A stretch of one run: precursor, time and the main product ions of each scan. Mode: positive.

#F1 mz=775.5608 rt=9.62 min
INTENSE (> 40 %) at m/z 117.092	175.134	233.176	389.257	447.299	505.342	563.386	621.425	679.470	737.512.

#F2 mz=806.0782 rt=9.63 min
INTENSE (> 40 %) at m/z 117.092	389.255	447.301	505.344	563.384	621.428	802.902	803.232	803.567	803.902.

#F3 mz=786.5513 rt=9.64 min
INTENSE (> 40 %) at m/z 786.551.
FAINT (≤ 10 %) at m/z 783.885.

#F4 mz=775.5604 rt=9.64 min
INTENSE (> 40 %) at m/z 117.092	175.134	389.256	447.300	505.341	563.385	621.427	737.514.
MODERATE (10–40 %) at m/z 233.177	679.470.

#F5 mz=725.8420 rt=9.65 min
INTENSE (> 40 %) at m/z 725.841.
FAINT (≤ 10 %) at m/z 87.045	108.088	115.077	117.091	175.135	487.331	495.331	505.337	621.428.

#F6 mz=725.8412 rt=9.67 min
INTENSE (> 40 %) at m/z 725.842.
FAINT (≤ 10 %) at m/z 108.086	115.075	117.095	175.132	249.062	337.111	438.795	554.380	583.397.

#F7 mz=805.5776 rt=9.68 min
INTENSE (> 40 %) at m/z 117.092	157.104	175.136	389.257	447.299	505.343	563.386	802.900	803.232	803.569.

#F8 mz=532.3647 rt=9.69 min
INTENSE (> 40 %) at m/z 532.367.
MODERATE (10–40 %) at m/z 174.074	275.167.
FAINT (≤ 10 %) at m/z 191.022	247.051	249.058	307.102	363.799	381.805	505.337.

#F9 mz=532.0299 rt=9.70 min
INTENSE (> 40 %) at m/z 532.030.
MODERATE (10–40 %) at m/z 275.165.
FAINT (≤ 10 %) at m/z 174.079	175.071	191.023	318.796	365.150	381.805	426.800	505.337.

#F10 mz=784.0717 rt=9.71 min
INTENSE (> 40 %) at m/z 117.092	175.136	447.299	621.423	725.509	725.846	726.175	737.513.
MODERATE (10–40 %) at m/z 563.385	679.470.

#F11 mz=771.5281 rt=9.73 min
INTENSE (> 40 %) at m/z 771.527.
MODERATE (10–40 %) at m/z 115.076	117.092	175.134	389.255	447.298	505.343	563.384	621.427	679.467.

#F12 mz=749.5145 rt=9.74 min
INTENSE (> 40 %) at m/z 749.513.
FAINT (≤ 10 %) at m/z 99.080	117.092	157.126	337.107	725.504	725.843	726.163	747.506	747.553.

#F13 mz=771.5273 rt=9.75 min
INTENSE (> 40 %) at m/z 771.527.
FAINT (≤ 10 %) at m/z 115.077	117.092	175.134	389.257	445.285	447.300	505.340	563.384	621.429.

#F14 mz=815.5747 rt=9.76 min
INTENSE (> 40 %) at m/z 815.573.
FAINT (≤ 10 %) at m/z 261.231	621.423	634.586	635.602	652.596	786.536	787.061	813.061	813.592.

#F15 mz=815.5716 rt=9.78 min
INTENSE (> 40 %) at m/z 815.571.
FAINT (≤ 10 %) at m/z 496.334	621.427	634.588	786.551.

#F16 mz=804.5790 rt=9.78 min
INTENSE (> 40 %) at m/z 447.298	505.341	802.895.
MODERATE (10–40 %) at m/z 117.092	157.104	175.135	389.257	563.392	621.432	679.469.

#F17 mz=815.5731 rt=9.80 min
INTENSE (> 40 %) at m/z 815.572.
FAINT (≤ 10 %) at m/z 634.588	652.595.

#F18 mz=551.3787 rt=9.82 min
INTENSE (> 40 %) at m/z 551.377.
FAINT (≤ 10 %) at m/z 174.076	191.020	247.052	249.069	298.349	549.409.

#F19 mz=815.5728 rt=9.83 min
INTENSE (> 40 %) at m/z 815.572.
FAINT (≤ 10 %) at m/z 634.585.

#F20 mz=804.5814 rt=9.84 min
INTENSE (> 40 %) at m/z 117.092	175.134	389.255	447.299	505.340	563.386	621.427	679.471	737.514	795.555.

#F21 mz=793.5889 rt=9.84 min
INTENSE (> 40 %) at m/z 108.086	115.076	117.091	157.123	175.135	233.177.
MODERATE (10–40 %) at m/z 87.045	99.081	137.108	166.129.

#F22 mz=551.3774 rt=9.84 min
INTENSE (> 40 %) at m/z 551.376.
FAINT (≤ 10 %) at m/z 174.073	203.094	232.115	247.052	249.067	298.348	365.148	389.258	481.233.

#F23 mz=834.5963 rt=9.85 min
INTENSE (> 40 %) at m/z 117.092	175.134	186.126	389.256	447.299	505.343	563.388	621.425	679.470	737.514.

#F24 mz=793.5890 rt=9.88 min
INTENSE (> 40 %) at m/z 108.087	115.076	117.091	137.108	157.124	175.135	233.177.
MODERATE (10–40 %) at m/z 87.044	99.081	166.129.

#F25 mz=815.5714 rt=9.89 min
INTENSE (> 40 %) at m/z 815.571.
MODERATE (10–40 %) at m/z 814.564	815.065.

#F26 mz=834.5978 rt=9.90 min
INTENSE (> 40 %) at m/z 117.092	157.105	175.134	389.257	447.298	505.341	563.384	621.425	679.466	737.509.

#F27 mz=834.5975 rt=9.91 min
INTENSE (> 40 %) at m/z 115.076	117.091	157.104	175.134	389.255	447.298	505.341	563.383	621.427	679.471.

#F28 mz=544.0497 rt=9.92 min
INTENSE (> 40 %) at m/z 261.150.
MODERATE (10–40 %) at m/z 117.092	262.151	389.253	447.296.
FAINT (≤ 10 %) at m/z 351.232	390.259	438.295	445.279	505.338.

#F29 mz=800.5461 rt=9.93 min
INTENSE (> 40 %) at m/z 800.549.
MODERATE (10–40 %) at m/z 117.092	175.134	389.255	447.297	505.342	563.386	621.428	679.470	737.514.

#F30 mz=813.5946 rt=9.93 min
INTENSE (> 40 %) at m/z 117.092	157.102	175.137	389.256	447.296	505.342	563.380	621.434	679.468	795.548.

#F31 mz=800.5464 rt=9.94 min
INTENSE (> 40 %) at m/z 800.548.
MODERATE (10–40 %) at m/z 447.300	505.340.
FAINT (≤ 10 %) at m/z 115.076	117.092	175.134	389.255	563.386	621.422	679.467.

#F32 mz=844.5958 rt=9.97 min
INTENSE (> 40 %) at m/z 844.594.
FAINT (≤ 10 %) at m/z 117.092	190.900	337.105	621.423	725.502	815.567	816.082	816.579	842.573.

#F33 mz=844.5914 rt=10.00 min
INTENSE (> 40 %) at m/z 844.592.
FAINT (≤ 10 %) at m/z 843.581	844.085.

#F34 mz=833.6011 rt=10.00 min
INTENSE (> 40 %) at m/z 117.092	175.135	233.177	389.254	447.298	505.343	563.384	621.424	679.469.
MODERATE (10–40 %) at m/z 737.510.

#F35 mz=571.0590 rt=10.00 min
INTENSE (> 40 %) at m/z 571.059.
FAINT (≤ 10 %) at m/z 331.215	337.108	447.299	563.384	568.482.

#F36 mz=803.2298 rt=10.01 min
INTENSE (> 40 %) at m/z 800.546	801.050	803.229.
MODERATE (10–40 %) at m/z 801.551.
FAINT (≤ 10 %) at m/z 117.092	447.298	505.340	563.386	679.471	737.511.

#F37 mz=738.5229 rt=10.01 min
INTENSE (> 40 %) at m/z 262.256.
MODERATE (10–40 %) at m/z 263.259	280.272	447.302	544.515	562.527	724.582	735.513.
FAINT (≤ 10 %) at m/z 438.293	467.314.

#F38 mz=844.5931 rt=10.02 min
INTENSE (> 40 %) at m/z 844.592.
FAINT (≤ 10 %) at m/z 843.585	844.086.

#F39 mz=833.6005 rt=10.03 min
INTENSE (> 40 %) at m/z 117.092	175.135	186.125	389.256	447.298	505.341	563.383	621.426	679.468	737.509.

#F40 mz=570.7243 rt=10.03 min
INTENSE (> 40 %) at m/z 570.723.
FAINT (≤ 10 %) at m/z 115.964	175.136	249.061	251.056	315.160	347.145	429.338	505.338	568.504.

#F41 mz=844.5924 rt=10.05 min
INTENSE (> 40 %) at m/z 844.592.
FAINT (≤ 10 %) at m/z 843.585	844.085.

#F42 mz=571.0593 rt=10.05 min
INTENSE (> 40 %) at m/z 571.058.
FAINT (≤ 10 %) at m/z 99.082	117.093	191.022	247.048	249.066	337.108	365.145	505.344	563.379.

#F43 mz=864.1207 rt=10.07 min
INTENSE (> 40 %) at m/z 117.091	175.133	186.125	389.256	447.299	505.340	563.385	621.427	679.467	737.516.

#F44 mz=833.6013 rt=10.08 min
INTENSE (> 40 %) at m/z 117.092	175.134	389.255	447.299	505.340	563.382	621.427	679.469	737.513	795.556.

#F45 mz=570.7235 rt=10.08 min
INTENSE (> 40 %) at m/z 570.724.
FAINT (≤ 10 %) at m/z 175.071	183.079	203.093	247.051	249.067	261.137	447.295	481.240	563.377.

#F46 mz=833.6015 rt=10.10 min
INTENSE (> 40 %) at m/z 117.092	175.134	389.256	447.298	505.342	563.382	621.425	679.469	737.510	830.070.

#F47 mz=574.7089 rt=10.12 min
INTENSE (> 40 %) at m/z 571.393	571.726.
MODERATE (10–40 %) at m/z 571.059	572.061.
FAINT (≤ 10 %) at m/z 174.074	249.065	365.144	505.340	563.383	570.730.

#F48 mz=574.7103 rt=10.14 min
INTENSE (> 40 %) at m/z 571.393	571.730.
MODERATE (10–40 %) at m/z 571.060	572.061.
FAINT (≤ 10 %) at m/z 174.075	249.066	365.145	505.342	563.387	572.397.

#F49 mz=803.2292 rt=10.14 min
INTENSE (> 40 %) at m/z 803.230.
FAINT (≤ 10 %) at m/z 87.045	117.092	365.137	621.425	744.853	745.192	745.510	801.075	801.588.

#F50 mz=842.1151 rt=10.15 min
INTENSE (> 40 %) at m/z 117.091	389.255	447.295	505.342	563.382	621.417	679.472	737.515	795.555.
MODERATE (10–40 %) at m/z 186.124.

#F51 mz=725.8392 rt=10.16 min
INTENSE (> 40 %) at m/z 725.837.
FAINT (≤ 10 %) at m/z 87.046	99.081	115.075	117.091	175.131	262.255	337.107	679.469	723.573.

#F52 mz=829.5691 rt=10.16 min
INTENSE (> 40 %) at m/z 829.569.
MODERATE (10–40 %) at m/z 117.091	175.134	389.256	447.297	505.342	563.382	621.426	679.467	737.511.

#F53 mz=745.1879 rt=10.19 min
INTENSE (> 40 %) at m/z 745.187.
FAINT (≤ 10 %) at m/z 175.135	300.062	337.111	409.270	679.464	725.829	742.527	743.012	743.570.

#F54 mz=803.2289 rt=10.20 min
INTENSE (> 40 %) at m/z 803.229.
FAINT (≤ 10 %) at m/z 117.092	157.124	175.134	744.855	745.192	745.520	800.546	801.050	801.561.

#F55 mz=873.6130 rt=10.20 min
INTENSE (> 40 %) at m/z 873.614.
FAINT (≤ 10 %) at m/z 117.092	175.131	233.175	447.303	844.585	844.611	845.087	871.584	872.107.

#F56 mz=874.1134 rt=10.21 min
INTENSE (> 40 %) at m/z 874.115.
MODERATE (10–40 %) at m/z 872.604.
FAINT (≤ 10 %) at m/z 117.092.

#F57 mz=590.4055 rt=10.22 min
INTENSE (> 40 %) at m/z 590.404.
FAINT (≤ 10 %) at m/z 115.967	117.092	233.115	249.064	365.142	588.727.

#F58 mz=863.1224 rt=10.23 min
INTENSE (> 40 %) at m/z 117.091	175.134	389.255	447.297	505.340	563.382	621.425	679.469	737.510	795.554.

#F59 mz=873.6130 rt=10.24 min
INTENSE (> 40 %) at m/z 873.612.
FAINT (≤ 10 %) at m/z 117.092	186.124	871.595	872.098.

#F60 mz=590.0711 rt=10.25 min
INTENSE (> 40 %) at m/z 590.069.
FAINT (≤ 10 %) at m/z 117.091	232.116	365.147	389.251	505.337	539.281	563.388.

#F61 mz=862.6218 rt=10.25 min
INTENSE (> 40 %) at m/z 117.092	175.133	186.126	389.255	447.298	505.338	563.380	621.426	679.468	737.508.

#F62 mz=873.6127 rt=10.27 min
INTENSE (> 40 %) at m/z 873.612.
FAINT (≤ 10 %) at m/z 563.380.

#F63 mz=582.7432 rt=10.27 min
INTENSE (> 40 %) at m/z 117.092	380.249	389.255	409.272	438.289	447.295.
MODERATE (10–40 %) at m/z 371.244	438.794	467.309	467.817.

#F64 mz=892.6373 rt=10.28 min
INTENSE (> 40 %) at m/z 117.091	175.134	186.124	389.254	447.297	505.340	563.385	621.426	679.467	737.510.

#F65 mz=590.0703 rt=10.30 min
INTENSE (> 40 %) at m/z 590.069.
FAINT (≤ 10 %) at m/z 117.091	174.073	203.095	249.068	333.206	389.259	447.297	505.343	563.382.

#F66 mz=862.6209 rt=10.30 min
INTENSE (> 40 %) at m/z 117.091	175.134	186.125	389.254	447.297	505.340	563.382	621.426	679.468	737.510.

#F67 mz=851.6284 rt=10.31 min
INTENSE (> 40 %) at m/z 108.086	115.075	117.091	175.134.
MODERATE (10–40 %) at m/z 87.044	99.081	137.107	157.124	166.128	233.176.

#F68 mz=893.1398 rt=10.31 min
INTENSE (> 40 %) at m/z 117.091	175.134	186.125	389.254	447.298	505.340	563.383	621.425	679.468	737.509.

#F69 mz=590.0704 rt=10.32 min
INTENSE (> 40 %) at m/z 590.070.
FAINT (≤ 10 %) at m/z 117.092	174.073	175.134	203.093	249.065	389.255	447.292	505.342	563.384.

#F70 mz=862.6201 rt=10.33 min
INTENSE (> 40 %) at m/z 117.092	175.134	389.255	447.296	505.340	563.383	621.424	679.469	737.508	859.090.

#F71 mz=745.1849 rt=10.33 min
INTENSE (> 40 %) at m/z 745.185.
FAINT (≤ 10 %) at m/z 117.091	157.122	175.132	380.249	505.337	525.372	737.509	738.513	743.582.

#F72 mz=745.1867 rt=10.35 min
INTENSE (> 40 %) at m/z 745.185.
FAINT (≤ 10 %) at m/z 108.084	117.090	175.134	233.175	299.063	313.202	447.299	679.469	743.580.

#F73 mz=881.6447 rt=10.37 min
INTENSE (> 40 %) at m/z 108.086	115.076	117.091	157.123	175.133	233.175.
MODERATE (10–40 %) at m/z 87.044	99.081	137.106	166.129.

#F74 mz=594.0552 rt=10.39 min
INTENSE (> 40 %) at m/z 590.739	591.074.
MODERATE (10–40 %) at m/z 590.407	591.408.
FAINT (≤ 10 %) at m/z 174.071	249.064	505.338	563.382	590.068	591.745.

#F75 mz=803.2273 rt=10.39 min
INTENSE (> 40 %) at m/z 803.229.
MODERATE (10–40 %) at m/z 745.186	801.607.
FAINT (≤ 10 %) at m/z 108.085	117.092	737.510	744.852	745.520	745.860	746.518.

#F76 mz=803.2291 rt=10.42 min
INTENSE (> 40 %) at m/z 803.227.
MODERATE (10–40 %) at m/z 744.845	745.185.
FAINT (≤ 10 %) at m/z 99.082	108.087	117.091	175.138	745.521	745.856	801.613.

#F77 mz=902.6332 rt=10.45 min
INTENSE (> 40 %) at m/z 902.632.
FAINT (≤ 10 %) at m/z 117.092	175.135	186.125	447.288	621.431	679.459	873.605	900.613	901.113.

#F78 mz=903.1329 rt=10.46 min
INTENSE (> 40 %) at m/z 903.134.
MODERATE (10–40 %) at m/z 901.624.
FAINT (≤ 10 %) at m/z 117.091	447.299	563.365	621.419	679.468	853.590	900.620	901.116.

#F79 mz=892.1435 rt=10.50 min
INTENSE (> 40 %) at m/z 117.091	175.134	389.254	447.296	505.339	563.383	621.422	679.467	737.511	795.554.

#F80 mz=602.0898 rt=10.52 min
INTENSE (> 40 %) at m/z 117.091	175.134	351.226	380.249	389.253	409.270	438.292	447.297	467.313	505.336.

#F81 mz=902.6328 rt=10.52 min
INTENSE (> 40 %) at m/z 902.632.
FAINT (≤ 10 %) at m/z 117.092	447.295	505.339	795.558.

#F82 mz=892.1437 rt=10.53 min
INTENSE (> 40 %) at m/z 117.091	175.134	355.073	389.254	447.298	505.339	563.383	621.424	679.468	737.508.

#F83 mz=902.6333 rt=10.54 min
INTENSE (> 40 %) at m/z 902.633.
FAINT (≤ 10 %) at m/z 186.124	505.341	621.423	679.474	737.507.

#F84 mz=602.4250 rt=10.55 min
INTENSE (> 40 %) at m/z 117.091	313.200	380.248	389.254	409.270	438.292	447.298	467.313	496.334	505.341.

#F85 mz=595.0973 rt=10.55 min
INTENSE (> 40 %) at m/z 87.045	108.086	117.092	157.123	175.134	389.256	447.297	505.341	563.382.
MODERATE (10–40 %) at m/z 115.076.

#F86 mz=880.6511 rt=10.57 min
INTENSE (> 40 %) at m/z 115.075	117.091	175.133	233.176.
MODERATE (10–40 %) at m/z 87.044	99.081	108.086	137.107	157.123	166.128.

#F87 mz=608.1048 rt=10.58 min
INTENSE (> 40 %) at m/z 117.092	157.122	203.094	249.065	262.134	380.249	389.253	409.770	447.295	505.339.

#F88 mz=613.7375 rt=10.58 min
INTENSE (> 40 %) at m/z 610.088	610.421	610.754.
MODERATE (10–40 %) at m/z 447.297	563.380	611.090.
FAINT (≤ 10 %) at m/z 117.091	505.341	609.752	611.423.

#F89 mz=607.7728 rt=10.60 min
INTENSE (> 40 %) at m/z 117.092	155.077	174.074	175.134	203.097	447.294	496.336	505.342.
MODERATE (10–40 %) at m/z 115.075	157.121.

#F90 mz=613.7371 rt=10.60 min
INTENSE (> 40 %) at m/z 610.420.
MODERATE (10–40 %) at m/z 505.340	563.382	610.084	610.755.
FAINT (≤ 10 %) at m/z 117.090	249.063	447.299	609.747	611.091.

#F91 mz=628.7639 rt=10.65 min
INTENSE (> 40 %) at m/z 628.763.
FAINT (≤ 10 %) at m/z 175.134	204.089	232.116	247.046	313.202	317.173	355.071	625.501	626.499.

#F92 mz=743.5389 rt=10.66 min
INTENSE (> 40 %) at m/z 108.086	117.092	157.124	175.134	233.178	299.065	359.040	438.287	467.315	496.326.

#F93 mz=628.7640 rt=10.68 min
INTENSE (> 40 %) at m/z 628.764.
FAINT (≤ 10 %) at m/z 117.091	175.133	223.064	261.136	389.259	505.342	621.430	625.507	626.500.

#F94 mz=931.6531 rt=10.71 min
INTENSE (> 40 %) at m/z 931.653.
FAINT (≤ 10 %) at m/z 115.077	175.136	186.125	233.173	331.206	447.305	621.438	679.465	737.515.

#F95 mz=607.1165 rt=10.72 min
INTENSE (> 40 %) at m/z 87.043	99.081	108.087	117.091	175.132.
MODERATE (10–40 %) at m/z 115.077	157.120	233.176	604.407	605.415.

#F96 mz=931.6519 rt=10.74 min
INTENSE (> 40 %) at m/z 931.652.
FAINT (≤ 10 %) at m/z 115.076	117.091	157.121	175.135	215.147	233.178	447.299	621.424	795.545.

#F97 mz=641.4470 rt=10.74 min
INTENSE (> 40 %) at m/z 117.090	389.252	438.290	447.297	505.341	563.380	621.423.
MODERATE (10–40 %) at m/z 175.133	313.202	564.384.

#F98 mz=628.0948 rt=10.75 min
INTENSE (> 40 %) at m/z 628.093.
MODERATE (10–40 %) at m/z 117.092	447.294.
FAINT (≤ 10 %) at m/z 99.082	175.133	233.176	389.255	505.339	563.376	621.426.

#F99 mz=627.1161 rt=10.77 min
INTENSE (> 40 %) at m/z 117.090	175.132	624.038.
MODERATE (10–40 %) at m/z 99.081	232.114	380.246	389.254	447.294	505.340	563.382.

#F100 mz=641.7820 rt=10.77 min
INTENSE (> 40 %) at m/z 117.090	331.210	389.253	447.296	505.339	563.379	621.423.
MODERATE (10–40 %) at m/z 313.201	409.270	622.430.

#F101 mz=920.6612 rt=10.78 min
INTENSE (> 40 %) at m/z 117.090	175.133	389.252	447.297	505.337	563.381	621.422	679.466	737.510	917.133.

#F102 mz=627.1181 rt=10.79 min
INTENSE (> 40 %) at m/z 117.091	389.255	447.295	563.382	624.043.
MODERATE (10–40 %) at m/z 174.070	175.133	438.289	505.341	621.425.

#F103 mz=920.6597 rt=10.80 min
INTENSE (> 40 %) at m/z 117.092	175.134	389.253	447.294	505.339	563.381	621.424	679.468	737.509	795.553.

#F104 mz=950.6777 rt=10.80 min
INTENSE (> 40 %) at m/z 117.091	175.133	186.125	389.252	447.296	505.340	621.422	679.463	737.510	795.551.

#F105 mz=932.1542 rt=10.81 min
INTENSE (> 40 %) at m/z 932.153.
FAINT (≤ 10 %) at m/z 117.093	389.260	447.298	505.336	563.375	679.467	737.509	853.595	930.646.

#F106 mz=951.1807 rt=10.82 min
INTENSE (> 40 %) at m/z 117.092	175.134	186.124	389.252	447.298	505.342	563.380	621.424	679.465	737.510.

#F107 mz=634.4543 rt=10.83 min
INTENSE (> 40 %) at m/z 117.091	447.298	505.337	563.380	621.423.
MODERATE (10–40 %) at m/z 87.044	175.135	249.065	305.090	331.213.

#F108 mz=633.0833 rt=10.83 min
INTENSE (> 40 %) at m/z 629.432	629.767	630.101.
MODERATE (10–40 %) at m/z 117.092	621.421	629.097	630.436.
FAINT (≤ 10 %) at m/z 447.296	505.340	563.385.

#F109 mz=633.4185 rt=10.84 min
INTENSE (> 40 %) at m/z 629.768	630.101.
MODERATE (10–40 %) at m/z 117.091	175.133	389.255	447.296	505.338	563.380	621.426	630.437.

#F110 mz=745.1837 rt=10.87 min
INTENSE (> 40 %) at m/z 745.183.
FAINT (≤ 10 %) at m/z 108.089	117.091	175.133	233.176	281.055	409.274	447.294	563.389	679.472.

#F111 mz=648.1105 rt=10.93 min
INTENSE (> 40 %) at m/z 648.110.
MODERATE (10–40 %) at m/z 337.106.
FAINT (≤ 10 %) at m/z 115.077	117.092	175.133	338.105	447.299	467.817	496.334	505.328.

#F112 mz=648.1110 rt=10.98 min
INTENSE (> 40 %) at m/z 648.110.
FAINT (≤ 10 %) at m/z 117.091	175.133	337.107	338.114	389.252	409.271	438.290	447.296	563.381.

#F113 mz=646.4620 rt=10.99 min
INTENSE (> 40 %) at m/z 117.091	175.132	337.106	389.255	409.270	438.292	467.313	496.338	563.377	621.421.

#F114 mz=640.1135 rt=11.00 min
INTENSE (> 40 %) at m/z 117.090	380.247	389.255	409.267	438.291	438.794	447.297	467.310	638.093	638.432.

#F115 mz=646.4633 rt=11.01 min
INTENSE (> 40 %) at m/z 117.091	175.133	337.106	389.252	409.272	438.290	447.294	467.306	505.342	621.419.

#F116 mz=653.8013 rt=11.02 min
INTENSE (> 40 %) at m/z 337.105	621.422.
MODERATE (10–40 %) at m/z 87.044	117.091	157.122	175.133	338.110	447.296	505.339	563.379.

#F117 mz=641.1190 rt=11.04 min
INTENSE (> 40 %) at m/z 117.091	380.248	389.254	409.270	438.291	438.794	447.297	467.309	496.331	525.353.

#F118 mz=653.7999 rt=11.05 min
INTENSE (> 40 %) at m/z 117.092	337.106	621.427.
MODERATE (10–40 %) at m/z 175.134	233.176	338.108	389.254	447.297	505.336	563.380.

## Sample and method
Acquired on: maXis
Method: C18 RP-UHPLC, positive, Bruker maXis Impact
Run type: blank
Title: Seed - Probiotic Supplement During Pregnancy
